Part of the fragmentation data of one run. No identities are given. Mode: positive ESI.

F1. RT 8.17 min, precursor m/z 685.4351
mass | 685.4379 | 184.0721 | 123.0434 | 264.2705 | 202.1121 | 551.3191 | 313.1633 | 608.3906 | 254.1451 | 121.1037 | 239.1297 | 354.0998 | 109.1039 | 481.4615 | 350.2587 | 479.2574 | 641.5870 | 205.1198 | 213.0871 | 251.2132 | 427.2344 | 366.1401
rel_int | 1.00 | 0.39 | 0.13 | 0.10 | 0.08 | 0.08 | 0.07 | 0.06 | 0.05 | 0.05 | 0.05 | 0.05 | 0.05 | 0.05 | 0.04 | 0.04 | 0.04 | 0.04 | 0.04 | 0.04 | 0.04 | 0.04

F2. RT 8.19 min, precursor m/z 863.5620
mass | 603.5309 | 605.5458 | 604.5302 | 184.0732 | 601.5200 | 520.5051 | 265.2706 | 606.5618 | 264.2633 | 602.5360 | 339.2963 | 522.5168 | 682.5648 | 860.5248 | 299.2600 | 861.5225 | 109.1043 | 204.0884 | 487.2938 | 252.2693 | 319.2821 | 123.0466
rel_int | 1.00 | 0.60 | 0.50 | 0.41 | 0.23 | 0.18 | 0.13 | 0.13 | 0.12 | 0.10 | 0.10 | 0.09 | 0.07 | 0.07 | 0.07 | 0.07 | 0.07 | 0.06 | 0.06 | 0.06 | 0.06 | 0.06

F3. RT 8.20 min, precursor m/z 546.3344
mass | 375.1716 | 431.2357 | 376.1681 | 336.3819 | 319.1072 | 487.3003 | 393.1848 | 432.2427 | 95.0922 | 217.1952 | 491.3588 | 263.0575 | 468.3611 | 337.1187 | 394.4023 | 264.0448 | 519.1425 | 105.0694 | 193.0387 | 485.2528 | 208.2208
rel_int | 1.00 | 0.43 | 0.26 | 0.12 | 0.12 | 0.10 | 0.09 | 0.09 | 0.09 | 0.08 | 0.07 | 0.07 | 0.06 | 0.06 | 0.06 | 0.06 | 0.06 | 0.06 | 0.06 | 0.05 | 0.05

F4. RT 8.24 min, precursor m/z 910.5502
mass | 283.0170 | 184.0766 | 910.5608 | 649.5203 | 629.5468 | 341.3024 | 908.5129 | 651.5349 | 509.2711 | 630.5472 | 631.5665 | 628.5461 | 487.3077 | 284.0248 | 124.1225 | 653.5680 | 477.2322 | 529.2537 | 569.2243 | 186.0135 | 204.1833 | 667.5251
rel_int | 1.00 | 0.31 | 0.22 | 0.15 | 0.14 | 0.12 | 0.09 | 0.08 | 0.08 | 0.07 | 0.07 | 0.07 | 0.06 | 0.06 | 0.05 | 0.05 | 0.05 | 0.05 | 0.05 | 0.05 | 0.05 | 0.05

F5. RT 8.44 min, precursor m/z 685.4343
mass | 685.4353 | 184.0752 | 552.3204 | 609.3932 | 553.3335 | 209.0676 | 222.1539 | 339.2978 | 275.1398 | 111.0473 | 513.2886 | 608.3917 | 665.4619 | 369.3023 | 338.2816 | 183.0667 | 610.3948 | 135.1236 | 495.2685 | 429.2469 | 371.1796 | 125.1367
rel_int | 1.00 | 0.13 | 0.05 | 0.04 | 0.04 | 0.04 | 0.03 | 0.03 | 0.03 | 0.03 | 0.03 | 0.03 | 0.03 | 0.02 | 0.02 | 0.02 | 0.02 | 0.02 | 0.02 | 0.02 | 0.02 | 0.02

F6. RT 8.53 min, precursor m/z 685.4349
mass | 685.4333 | 184.0744 | 665.4714 | 497.2621 | 553.3273 | 311.1522 | 607.3840 | 211.0894 | 193.1172 | 674.2955 | 295.1902 | 639.3429 | 251.2038 | 250.1473 | 371.2003 | 185.0758 | 440.1945 | 301.1453 | 610.3885 | 503.3733 | 516.4237 | 313.1770
rel_int | 1.00 | 0.20 | 0.07 | 0.06 | 0.05 | 0.05 | 0.04 | 0.04 | 0.03 | 0.03 | 0.03 | 0.03 | 0.03 | 0.03 | 0.03 | 0.03 | 0.03 | 0.03 | 0.03 | 0.03 | 0.03 | 0.03

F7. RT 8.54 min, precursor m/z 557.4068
mass | 557.4026 | 539.3913 | 291.1393 | 541.3669 | 540.3953 | 275.1222 | 467.2925 | 189.1638 | 181.0791 | 313.2482 | 538.1122 | 253.1364 | 310.1367 | 313.3432 | 182.1130 | 239.0926 | 467.1906 | 383.2061 | 398.2997 | 292.1232 | 341.1623 | 555.2427
rel_int | 1.00 | 0.10 | 0.06 | 0.05 | 0.04 | 0.04 | 0.04 | 0.04 | 0.03 | 0.03 | 0.03 | 0.03 | 0.03 | 0.03 | 0.03 | 0.03 | 0.03 | 0.03 | 0.03 | 0.03 | 0.03 | 0.03

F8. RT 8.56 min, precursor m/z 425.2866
mass | 425.2859 | 184.0737 | 133.0656 | 155.1047 | 211.0999 | 351.1663 | 129.0869 | 368.1902 | 389.2526 | 321.3230 | 371.1698 | 108.0932 | 123.0448 | 369.0501 | 381.3239 | 423.2019 | 125.0244 | 181.1292 | 327.1793 | 337.1558 | 162.9520 | 189.0086
rel_int | 1.00 | 0.13 | 0.09 | 0.08 | 0.07 | 0.07 | 0.07 | 0.07 | 0.07 | 0.06 | 0.06 | 0.06 | 0.06 | 0.06 | 0.06 | 0.05 | 0.05 | 0.05 | 0.05 | 0.05 | 0.05 | 0.05

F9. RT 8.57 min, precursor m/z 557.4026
mass | 557.4047 | 389.3297 | 539.3950 | 540.4003 | 132.1064 | 394.3638 | 345.1394 | 272.1248 | 279.1230 | 266.1491 | 248.1346 | 277.1199 | 354.3268 | 166.1637 | 541.3868 | 290.2715 | 118.0889 | 443.2563 | 275.1731 | 367.2361 | 458.2170 | 159.1183
rel_int | 1.00 | 0.06 | 0.05 | 0.05 | 0.04 | 0.03 | 0.03 | 0.03 | 0.03 | 0.03 | 0.03 | 0.03 | 0.03 | 0.03 | 0.03 | 0.03 | 0.03 | 0.02 | 0.02 | 0.02 | 0.02 | 0.02

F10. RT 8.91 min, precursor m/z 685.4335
mass | 685.4312 | 553.3396 | 184.0714 | 609.4029 | 497.2675 | 496.2703 | 665.4642 | 608.3854 | 666.4606 | 552.3223 | 379.2721 | 196.0738 | 440.2129 | 664.4549 | 120.9671 | 123.0418 | 321.1700 | 263.2419 | 207.0991 | 683.3598 | 156.0443 | 282.2743
rel_int | 1.00 | 0.06 | 0.05 | 0.05 | 0.05 | 0.05 | 0.05 | 0.05 | 0.04 | 0.04 | 0.04 | 0.03 | 0.03 | 0.03 | 0.03 | 0.03 | 0.03 | 0.03 | 0.02 | 0.02 | 0.02 | 0.02

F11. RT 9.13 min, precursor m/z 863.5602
mass | 184.0741 | 603.5312 | 605.5555 | 109.1061 | 604.5322 | 184.1229 | 365.3023 | 792.5959 | 104.1096 | 185.0830 | 446.2192 | 742.5562 | 744.5792 | 826.6587 | 207.9949 | 453.3928 | 305.2098 | 860.6157 | 725.5371 | 464.3502 | 679.5633 | 859.6105
rel_int | 1.00 | 0.22 | 0.13 | 0.10 | 0.09 | 0.09 | 0.09 | 0.09 | 0.08 | 0.08 | 0.07 | 0.07 | 0.07 | 0.07 | 0.07 | 0.07 | 0.07 | 0.07 | 0.06 | 0.06 | 0.06 | 0.06

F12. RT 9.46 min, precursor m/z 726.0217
mass | 337.2719 | 666.4841 | 542.4874 | 339.2850 | 184.0733 | 543.4937 | 338.2756 | 361.2705 | 667.4801 | 364.2620 | 587.5399 | 392.2881 | 588.5403 | 164.0105 | 340.2889 | 307.2997 | 363.2884 | 111.1196 | 585.5294 | 294.3159 | 263.2380 | 266.2836
rel_int | 1.00 | 0.55 | 0.47 | 0.45 | 0.31 | 0.20 | 0.19 | 0.18 | 0.17 | 0.14 | 0.13 | 0.12 | 0.08 | 0.08 | 0.08 | 0.08 | 0.07 | 0.07 | 0.07 | 0.07 | 0.05 | 0.05

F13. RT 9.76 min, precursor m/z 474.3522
mass | 361.1933 | 305.1304 | 249.0654 | 362.1948 | 417.2509 | 306.1329 | 109.0731 | 169.0862 | 363.1976 | 189.1104 | 308.1359 | 205.0830 | 250.0736 | 362.2939 | 147.1118 | 305.0883 | 279.1332
rel_int | 1.00 | 0.75 | 0.54 | 0.43 | 0.11 | 0.10 | 0.09 | 0.09 | 0.08 | 0.07 | 0.06 | 0.06 | 0.05 | 0.05 | 0.04 | 0.04 | 0.04

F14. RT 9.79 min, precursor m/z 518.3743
mass | 361.1895 | 417.2519 | 305.1329 | 362.1939 | 473.3201 | 295.1935 | 229.0970 | 418.2526 | 121.0975 | 363.1853 | 265.1139 | 258.2620 | 326.1694 | 361.2861
rel_int | 1.00 | 0.32 | 0.20 | 0.16 | 0.14 | 0.05 | 0.05 | 0.05 | 0.04 | 0.04 | 0.04 | 0.03 | 0.03 | 0.03

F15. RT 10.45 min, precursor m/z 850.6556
mass | 184.0740 | 808.0628 | 664.5978 | 579.5203 | 850.6628 | 848.6561 | 124.9984 | 355.0696 | 790.1045 | 431.0758 | 782.5698 | 792.6006 | 185.0778
rel_int | 1.00 | 0.10 | 0.07 | 0.07 | 0.07 | 0.07 | 0.06 | 0.05 | 0.05 | 0.05 | 0.05 | 0.05 | 0.05

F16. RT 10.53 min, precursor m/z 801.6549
mass | 184.0744 | 797.6250 | 185.0787 | 798.5503 | 184.1260 | 449.3421 | 478.3433 | 203.1823 | 504.3249
rel_int | 1.00 | 0.11 | 0.08 | 0.07 | 0.05 | 0.03 | 0.03 | 0.03 | 0.03

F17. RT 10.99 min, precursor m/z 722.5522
mass | 722.5536 | 184.0744 | 361.2672 | 681.4940 | 364.2608 | 203.1786 | 279.2691 | 588.5203 | 120.9696 | 540.5998 | 330.2939 | 386.2544 | 666.4828 | 441.2408 | 91.0547 | 280.2693 | 602.4917 | 189.1382 | 105.0800 | 361.3128 | 133.0932 | 146.9809
rel_int | 1.00 | 0.16 | 0.07 | 0.06 | 0.05 | 0.04 | 0.04 | 0.04 | 0.03 | 0.03 | 0.02 | 0.02 | 0.02 | 0.02 | 0.02 | 0.02 | 0.02 | 0.02 | 0.02 | 0.02 | 0.02 | 0.02

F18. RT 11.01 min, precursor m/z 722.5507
mass | 722.5511 | 184.0736 | 361.2733 | 364.2600 | 362.2758 | 681.4861 | 720.5956 | 203.1762 | 185.0772 | 279.2632 | 129.0758 | 682.4766 | 79.0591 | 191.1823 | 179.1777 | 578.5169 | 91.0621 | 146.0011 | 316.1174 | 683.4959 | 361.3172 | 540.5038
rel_int | 1.00 | 0.21 | 0.10 | 0.07 | 0.06 | 0.04 | 0.04 | 0.03 | 0.03 | 0.03 | 0.03 | 0.03 | 0.03 | 0.03 | 0.02 | 0.02 | 0.02 | 0.02 | 0.02 | 0.02 | 0.02 | 0.02

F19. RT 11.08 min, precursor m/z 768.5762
mass | 184.0747 | 627.5278 | 185.0766 | 709.5062 | 766.5687 | 146.9860 | 120.9704 | 563.5618
rel_int | 1.00 | 0.12 | 0.10 | 0.06 | 0.05 | 0.04 | 0.04 | 0.03

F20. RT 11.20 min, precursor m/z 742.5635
mass | 184.0725 | 603.5271 | 683.4990 | 605.5439 | 601.5103 | 703.4716 | 265.2471 | 215.0959 | 308.1477 | 684.4899 | 162.9576 | 137.1101 | 390.2049 | 133.1075 | 185.0806 | 184.1622 | 219.2042 | 560.4937 | 559.5046 | 604.5228 | 537.5121 | 740.6467
rel_int | 1.00 | 0.33 | 0.11 | 0.09 | 0.07 | 0.07 | 0.07 | 0.06 | 0.06 | 0.05 | 0.05 | 0.05 | 0.04 | 0.04 | 0.04 | 0.04 | 0.04 | 0.04 | 0.04 | 0.04 | 0.04 | 0.03

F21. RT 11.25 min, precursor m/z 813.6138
mass | 184.0731 | 146.9819 | 811.5995 | 810.5962 | 628.5239 | 813.6150 | 629.5464 | 751.5221 | 207.9922 | 810.7015 | 133.1009 | 627.5221 | 305.2917 | 625.5150
rel_int | 1.00 | 0.13 | 0.09 | 0.08 | 0.07 | 0.06 | 0.05 | 0.05 | 0.04 | 0.04 | 0.04 | 0.03 | 0.03 | 0.03

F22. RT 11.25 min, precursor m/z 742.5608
mass | 184.0733 | 605.5468 | 683.4904 | 603.5368 | 740.5584 | 537.5256 | 703.4585 | 104.1099 | 606.5463 | 381.1387 | 177.1710 | 681.4832 | 146.9845 | 183.8843 | 125.0018 | 321.1485 | 269.0992 | 685.4993 | 363.2885 | 538.4892 | 605.6179 | 153.0555
rel_int | 1.00 | 0.12 | 0.12 | 0.09 | 0.08 | 0.07 | 0.05 | 0.04 | 0.04 | 0.04 | 0.04 | 0.04 | 0.04 | 0.04 | 0.03 | 0.03 | 0.03 | 0.03 | 0.03 | 0.03 | 0.03 | 0.03

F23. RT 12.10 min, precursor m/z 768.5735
mass | 184.0730 | 709.5074 | 146.9792 | 164.0099 | 710.5139 | 627.5323 | 628.5325 | 563.5278 | 725.5012 | 711.5259 | 603.5338 | 585.5129 | 585.5373 | 708.4946 | 96.0993 | 153.0578 | 256.1274 | 195.0179 | 605.5432 | 766.5283 | 361.2754 | 726.5157
rel_int | 1.00 | 0.25 | 0.22 | 0.14 | 0.10 | 0.09 | 0.08 | 0.07 | 0.07 | 0.06 | 0.06 | 0.06 | 0.05 | 0.05 | 0.05 | 0.05 | 0.05 | 0.05 | 0.05 | 0.05 | 0.04 | 0.04

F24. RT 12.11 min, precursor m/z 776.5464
mass | 184.0749 | 774.5370 | 185.0772 | 731.4820 | 285.0937 | 361.2711 | 385.2699 | 463.2211 | 776.5535 | 733.5051 | 146.9840 | 387.2876 | 732.4901 | 119.1537 | 734.5194 | 774.6394 | 165.0904 | 773.6141 | 95.0852 | 633.5167 | 307.3085 | 773.5079
rel_int | 1.00 | 0.19 | 0.12 | 0.11 | 0.11 | 0.11 | 0.10 | 0.10 | 0.09 | 0.08 | 0.07 | 0.07 | 0.06 | 0.06 | 0.06 | 0.06 | 0.06 | 0.06 | 0.05 | 0.05 | 0.05 | 0.05

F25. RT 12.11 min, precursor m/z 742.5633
mass | 184.0739 | 605.5355 | 683.4990 | 603.5210 | 537.5162 | 603.5560 | 146.9804 | 559.4949 | 651.2916 | 83.0876 | 679.4957 | 684.5049 | 321.2422 | 439.1651 | 319.2329 | 623.4883 | 605.7819 | 685.5035 | 184.1328 | 279.1173 | 478.2474 | 86.0994
rel_int | 1.00 | 0.17 | 0.17 | 0.16 | 0.15 | 0.14 | 0.11 | 0.10 | 0.09 | 0.08 | 0.07 | 0.07 | 0.07 | 0.07 | 0.07 | 0.07 | 0.06 | 0.06 | 0.06 | 0.06 | 0.06 | 0.05

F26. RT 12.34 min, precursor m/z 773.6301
mass | 184.0753 | 164.0108 | 731.5132 | 185.0770 | 203.1797 | 770.5055 | 120.9685 | 732.4993 | 307.2993 | 633.5213 | 773.6251 | 770.6188 | 83.0909 | 771.5135 | 385.2712 | 146.9801 | 463.2095
rel_int | 1.00 | 0.11 | 0.09 | 0.08 | 0.07 | 0.05 | 0.05 | 0.05 | 0.04 | 0.04 | 0.04 | 0.04 | 0.03 | 0.03 | 0.03 | 0.03 | 0.03

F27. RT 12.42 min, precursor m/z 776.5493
mass | 184.0739 | 164.0089 | 185.0784 | 774.5466 | 732.5027 | 731.4936 | 633.5115 | 774.6425 | 613.5544 | 721.4720 | 361.2696 | 733.5078 | 81.0751 | 392.2917 | 607.5609 | 776.5465 | 120.9657 | 125.1322 | 729.4664 | 483.3616 | 735.5093 | 491.3469
rel_int | 1.00 | 0.30 | 0.20 | 0.19 | 0.15 | 0.14 | 0.09 | 0.08 | 0.08 | 0.06 | 0.06 | 0.06 | 0.06 | 0.05 | 0.05 | 0.05 | 0.05 | 0.05 | 0.05 | 0.04 | 0.04 | 0.04

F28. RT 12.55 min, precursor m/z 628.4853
mass | 560.4993 | 561.5005 | 562.5132 | 160.0871 | 443.2233 | 329.1539 | 255.1155 | 355.1880 | 549.3177 | 359.1718 | 149.1300 | 96.0610 | 267.1064 | 321.1918 | 191.0737 | 338.2125 | 153.0897 | 295.1479 | 560.7384 | 166.1315
rel_int | 1.00 | 0.20 | 0.09 | 0.09 | 0.09 | 0.09 | 0.08 | 0.08 | 0.07 | 0.07 | 0.07 | 0.06 | 0.06 | 0.06 | 0.05 | 0.05 | 0.05 | 0.05 | 0.05 | 0.05

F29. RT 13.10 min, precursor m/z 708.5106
mass | 607.3890 | 663.4509 | 551.3237 | 608.3895 | 495.2703 | 552.3316 | 184.0745 | 664.4538 | 553.3333 | 439.2142 | 496.2631 | 665.4633 | 523.5675 | 552.4075 | 92.0607 | 551.5730 | 554.3555 | 264.2012 | 385.2306 | 314.1542 | 662.1698 | 251.1248
rel_int | 1.00 | 0.90 | 0.84 | 0.48 | 0.45 | 0.38 | 0.36 | 0.33 | 0.14 | 0.10 | 0.09 | 0.09 | 0.06 | 0.06 | 0.05 | 0.05 | 0.05 | 0.05 | 0.05 | 0.05 | 0.05 | 0.04

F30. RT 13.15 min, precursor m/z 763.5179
mass | 184.0752 | 101.0749 | 185.0762 | 625.5126 | 760.5782 | 164.0065 | 102.0750
rel_int | 1.00 | 0.26 | 0.12 | 0.05 | 0.05 | 0.04 | 0.03

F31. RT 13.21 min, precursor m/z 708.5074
mass | 551.3247 | 495.2635 | 607.3904 | 663.4492 | 184.0736 | 664.4561 | 608.3922 | 552.3345 | 496.2663 | 665.4564 | 564.5304 | 439.2047 | 553.3286 | 185.0741 | 609.3860 | 440.1978 | 563.5504
rel_int | 1.00 | 0.95 | 0.89 | 0.56 | 0.53 | 0.33 | 0.30 | 0.29 | 0.23 | 0.12 | 0.07 | 0.07 | 0.06 | 0.04 | 0.04 | 0.03 | 0.03

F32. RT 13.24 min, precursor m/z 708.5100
mass | 551.3259 | 607.3874 | 495.2648 | 663.4526 | 608.3903 | 552.3292 | 664.4514 | 184.0729 | 496.2689 | 439.1978 | 665.4568 | 609.3961 | 497.2656 | 440.1950 | 553.3331 | 185.0776 | 226.9496
rel_int | 1.00 | 0.81 | 0.69 | 0.60 | 0.37 | 0.35 | 0.32 | 0.27 | 0.19 | 0.11 | 0.08 | 0.06 | 0.06 | 0.05 | 0.05 | 0.04 | 0.03

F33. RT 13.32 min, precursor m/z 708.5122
mass | 184.0721 | 125.0012 | 185.0736 | 607.3864 | 496.2738 | 422.0686 | 551.3717 | 299.2767 | 608.3804 | 442.2982 | 642.0120 | 663.4501 | 493.6595 | 608.4136 | 187.0965 | 284.9958 | 484.7709 | 553.3268 | 706.5534 | 109.1057 | 237.9718 | 431.3867
rel_int | 1.00 | 0.16 | 0.14 | 0.12 | 0.12 | 0.08 | 0.08 | 0.08 | 0.08 | 0.08 | 0.08 | 0.08 | 0.08 | 0.07 | 0.07 | 0.07 | 0.07 | 0.07 | 0.07 | 0.07 | 0.07 | 0.06

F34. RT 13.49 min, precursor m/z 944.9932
mass | 944.9941 | 942.4844 | 941.5276 | 822.6725 | 187.0181 | 366.1462 | 860.1315 | 605.5405 | 860.5802 | 705.1552 | 246.8699 | 403.9042 | 861.4229 | 841.1815 | 653.1225 | 824.6166 | 136.0799 | 844.6297 | 863.8327 | 871.4624 | 907.1753 | 369.3571
rel_int | 1.00 | 0.57 | 0.42 | 0.40 | 0.35 | 0.35 | 0.35 | 0.33 | 0.30 | 0.30 | 0.28 | 0.26 | 0.26 | 0.25 | 0.25 | 0.25 | 0.24 | 0.24 | 0.24 | 0.24 | 0.24 | 0.23

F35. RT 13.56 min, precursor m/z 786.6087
mass | 605.5471 | 184.0730 | 606.5473 | 601.5148 | 162.0922 | 527.5192 | 643.8336 | 421.2656 | 216.1329 | 189.0029 | 265.2516 | 97.1039 | 716.6073 | 603.5339 | 604.5355 | 777.3976 | 185.0766 | 350.2200 | 230.0746 | 551.2990 | 765.1014 | 247.2394
rel_int | 1.00 | 0.44 | 0.19 | 0.11 | 0.08 | 0.08 | 0.08 | 0.07 | 0.07 | 0.07 | 0.07 | 0.07 | 0.07 | 0.06 | 0.06 | 0.06 | 0.06 | 0.06 | 0.06 | 0.06 | 0.06 | 0.06

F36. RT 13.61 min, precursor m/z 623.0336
mass | 539.9972 | 623.0284 | 393.9603 | 540.9973 | 572.3217 | 558.0057 | 504.7846 | 244.0348 | 125.0981 | 477.9861 | 210.9685 | 110.0758 | 251.9408 | 523.6799 | 505.7322 | 455.9949 | 458.9813 | 440.7791 | 354.2468 | 429.1462 | 488.2832 | 586.7003
rel_int | 1.00 | 0.94 | 0.42 | 0.36 | 0.29 | 0.27 | 0.26 | 0.26 | 0.25 | 0.25 | 0.22 | 0.22 | 0.21 | 0.21 | 0.19 | 0.18 | 0.18 | 0.18 | 0.18 | 0.17 | 0.17 | 0.17

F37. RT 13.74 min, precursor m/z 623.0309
mass | 623.0231 | 540.0026 | 477.9841 | 558.0070 | 410.9984 | 457.9738 | 507.8340 | 506.2111 | 393.9578 | 290.9240 | 414.3407 | 475.9978 | 197.0497 | 287.9534 | 353.9570 | 165.0905 | 516.7932 | 290.0057 | 561.1465 | 140.0681 | 464.6825 | 352.0050
rel_int | 1.00 | 0.80 | 0.33 | 0.30 | 0.30 | 0.26 | 0.25 | 0.24 | 0.24 | 0.23 | 0.23 | 0.18 | 0.17 | 0.17 | 0.17 | 0.16 | 0.16 | 0.16 | 0.16 | 0.16 | 0.16 | 0.15

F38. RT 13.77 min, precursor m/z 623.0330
mass | 623.0250 | 540.0077 | 477.9862 | 558.0193 | 393.9666 | 351.9621 | 435.9831 | 497.8372 | 396.9418 | 253.0503 | 540.1545 | 391.8338 | 401.8455 | 495.7624 | 550.7147 | 415.9717 | 475.9849 | 491.7735 | 452.9753 | 460.7045 | 437.0634 | 490.1277
rel_int | 1.00 | 0.48 | 0.27 | 0.17 | 0.16 | 0.13 | 0.13 | 0.13 | 0.12 | 0.12 | 0.11 | 0.11 | 0.11 | 0.11 | 0.11 | 0.10 | 0.10 | 0.10 | 0.10 | 0.10 | 0.10 | 0.10

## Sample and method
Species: Homo sapiens
MS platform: maXis
Clinical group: cystic fibrosis
Material: sputum
Method: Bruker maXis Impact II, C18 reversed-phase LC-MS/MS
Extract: ethyl acetate and methanol
Dataset: Longitudinal CF Sputum Samples
